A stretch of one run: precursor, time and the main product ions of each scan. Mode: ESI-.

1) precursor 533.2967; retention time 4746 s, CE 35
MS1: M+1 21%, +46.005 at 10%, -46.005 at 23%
W (up to 5%) | 459.3817 515.2032
M (5 to 25%) | 489.4825 500.9495
S (over 25%) | 251.2463 487.2421

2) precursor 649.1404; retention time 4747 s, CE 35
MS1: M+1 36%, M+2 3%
M (5 to 25%) | 413.3287 505.3717 567.6518 569.5355 587.7340 604.1841 614.2092 629.9545 631.7836
S (over 25%) | 606.3378

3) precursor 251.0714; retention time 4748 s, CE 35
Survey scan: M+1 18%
M (5 to 25%) | 153.0992 164.8698 208.0592 222.1415
S (over 25%) | 137.0657 194.0722 207.2443 209.0203 223.2023 233.2406

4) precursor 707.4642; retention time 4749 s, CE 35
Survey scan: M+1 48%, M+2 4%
W (up to 5%) | 429.4022 436.0549 447.3828 618.7621 689.3134
M (5 to 25%) | 445.3346 663.1281
S (over 25%) | 277.2567 279.2527

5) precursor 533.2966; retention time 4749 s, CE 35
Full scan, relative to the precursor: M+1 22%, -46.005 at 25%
W (up to 5%) | 253.0817 501.2998 515.1541
M (5 to 25%) | 486.5190
S (over 25%) | 251.2749 487.1428

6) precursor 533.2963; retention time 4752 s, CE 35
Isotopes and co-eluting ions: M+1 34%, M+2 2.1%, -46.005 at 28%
W (up to 5%) | 517.4640
M (5 to 25%) | 253.2914 486.5179 489.2909 497.0606
S (over 25%) | 251.2869 487.1777

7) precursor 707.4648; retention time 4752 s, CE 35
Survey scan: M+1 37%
W (up to 5%) | 477.1921 531.3810 689.1741 698.3188
M (5 to 25%) | 445.3682 447.3928 663.0956
S (over 25%) | 277.2656 279.3408

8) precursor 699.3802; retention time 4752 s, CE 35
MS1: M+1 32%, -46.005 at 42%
W (up to 5%) | 278.1278 635.2468 655.2739 682.4667
M (5 to 25%) | 397.1673
S (over 25%) | 653.1654

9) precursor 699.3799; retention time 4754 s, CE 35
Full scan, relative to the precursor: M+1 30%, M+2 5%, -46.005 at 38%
M (5 to 25%) | 397.0748
S (over 25%) | 653.1284

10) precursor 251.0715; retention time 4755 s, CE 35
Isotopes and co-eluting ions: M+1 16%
W (up to 5%) | 165.9928 193.0498
M (5 to 25%) | 137.0731 151.1165 165.1345 194.1164 223.1246
S (over 25%) | 207.2570 233.1693 251.0696

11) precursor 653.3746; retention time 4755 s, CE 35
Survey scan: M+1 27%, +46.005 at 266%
W (up to 5%) | 623.8133
M (5 to 25%) | 235.0958 305.1616
S (over 25%) | 397.2141 415.2090

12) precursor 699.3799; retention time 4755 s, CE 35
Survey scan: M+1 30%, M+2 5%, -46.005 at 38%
W (up to 5%) | 398.1985 445.1717 628.4009 664.3194 682.1512
M (5 to 25%) | 397.3190 685.7560
S (over 25%) | 654.2277

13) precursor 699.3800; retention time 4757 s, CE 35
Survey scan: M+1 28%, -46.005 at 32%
W (up to 5%) | 397.1313
S (over 25%) | 653.2525

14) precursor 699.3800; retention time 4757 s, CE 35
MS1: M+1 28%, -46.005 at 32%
M (5 to 25%) | 398.2130 656.2500
S (over 25%) | 653.5005 654.3632

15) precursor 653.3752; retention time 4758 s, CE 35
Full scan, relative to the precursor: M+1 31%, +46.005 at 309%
W (up to 5%) | 287.2483
M (5 to 25%) | 235.1017 305.2150
S (over 25%) | 397.2062 415.2266

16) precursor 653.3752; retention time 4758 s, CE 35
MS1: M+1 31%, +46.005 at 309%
W (up to 5%) | 253.2904
M (5 to 25%) | 287.0726 288.2612 305.0692 306.2670 608.4446
S (over 25%) | 397.1881 398.2372 415.1888 416.2050

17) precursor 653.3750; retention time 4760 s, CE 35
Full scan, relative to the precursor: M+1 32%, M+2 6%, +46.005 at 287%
M (5 to 25%) | 235.1142 287.0835 305.0980
S (over 25%) | 397.1521 415.1811

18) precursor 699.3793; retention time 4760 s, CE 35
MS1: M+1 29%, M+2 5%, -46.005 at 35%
W (up to 5%) | 249.2151 352.9107 447.2374 449.3325 610.4628 682.3235 683.5593
M (5 to 25%) | 681.2067
S (over 25%) | 653.3691 654.2141

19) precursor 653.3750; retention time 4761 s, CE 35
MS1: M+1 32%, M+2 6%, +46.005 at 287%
W (up to 5%) | 236.0954 286.9311 306.1989
M (5 to 25%) | 235.1962 305.1243
S (over 25%) | 397.2358 398.1808 415.1542 416.1835

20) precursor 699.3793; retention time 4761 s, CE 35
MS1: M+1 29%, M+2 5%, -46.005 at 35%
M (5 to 25%) | 397.2585 398.9643 431.1177 450.2737 572.9951 654.1765 680.8779 682.5833 683.6797
S (over 25%) | 655.2521

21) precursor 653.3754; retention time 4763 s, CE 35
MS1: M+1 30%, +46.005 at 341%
W (up to 5%) | 306.2074
M (5 to 25%) | 235.1716 287.0773 305.2017
S (over 25%) | 397.1487 398.2284 415.1686 416.3157

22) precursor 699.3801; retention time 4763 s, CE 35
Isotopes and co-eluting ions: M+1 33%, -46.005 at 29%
W (up to 5%) | 397.4653 506.1758 653.0560 656.5524
M (5 to 25%) | 399.2897 448.4190 469.5024 682.6418 683.5427
S (over 25%) | 655.1107

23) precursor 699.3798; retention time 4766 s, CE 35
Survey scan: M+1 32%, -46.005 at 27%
M (5 to 25%) | 393.1623 398.1674 493.2744 532.9197 681.0675 682.4033
S (over 25%) | 468.3651 654.5877 655.3130 683.4073

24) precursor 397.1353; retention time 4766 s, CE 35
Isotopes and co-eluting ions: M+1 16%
M (5 to 25%) | 161.0048 221.1761 277.0619 287.0649 353.3915
S (over 25%) | 235.0981 305.0726 323.1334 361.2214 379.1983

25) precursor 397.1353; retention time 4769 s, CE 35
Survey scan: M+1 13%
M (5 to 25%) | 143.0602 160.9885 277.0912 287.1469 305.1854 323.1541 353.2391
S (over 25%) | 235.1518 361.2253 379.2714

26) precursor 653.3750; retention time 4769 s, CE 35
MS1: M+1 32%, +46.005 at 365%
M (5 to 25%) | 235.0099 287.6980 306.0369 415.2167 447.2834
S (over 25%) | 397.2070 398.2673 399.2000 416.1280 417.1224

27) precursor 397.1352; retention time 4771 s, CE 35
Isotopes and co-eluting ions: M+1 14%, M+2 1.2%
M (5 to 25%) | 125.0974 143.0236 161.0632 277.0726 305.2064 323.2369
S (over 25%) | 235.1408 287.2213 361.2595 379.3416

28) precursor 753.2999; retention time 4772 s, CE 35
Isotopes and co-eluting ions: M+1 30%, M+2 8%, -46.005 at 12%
W (up to 5%) | 708.3771
M (5 to 25%) | 735.3019
S (over 25%) | 707.2518

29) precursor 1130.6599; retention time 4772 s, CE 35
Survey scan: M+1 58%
M (5 to 25%) | 713.1512 862.8900 874.1777 984.4773
S (over 25%) | 476.4581 800.2468 945.9574 983.6516 1086.3715

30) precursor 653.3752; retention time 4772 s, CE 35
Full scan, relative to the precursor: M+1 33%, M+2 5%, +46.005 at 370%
M (5 to 25%) | 235.1513 307.0778 415.2548 416.1793 447.1786 609.3227
S (over 25%) | 397.2266 398.1624 399.2108 417.1774

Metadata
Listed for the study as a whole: Petroselinum crispum, blank sample
MS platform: LTQ-FT (Thermo Fisher Scientific)
Sample: tissue: shoot; cultivar: Paramount; organism: Petroselinum crispum
Title: LC-MS analysis of parsley
Repository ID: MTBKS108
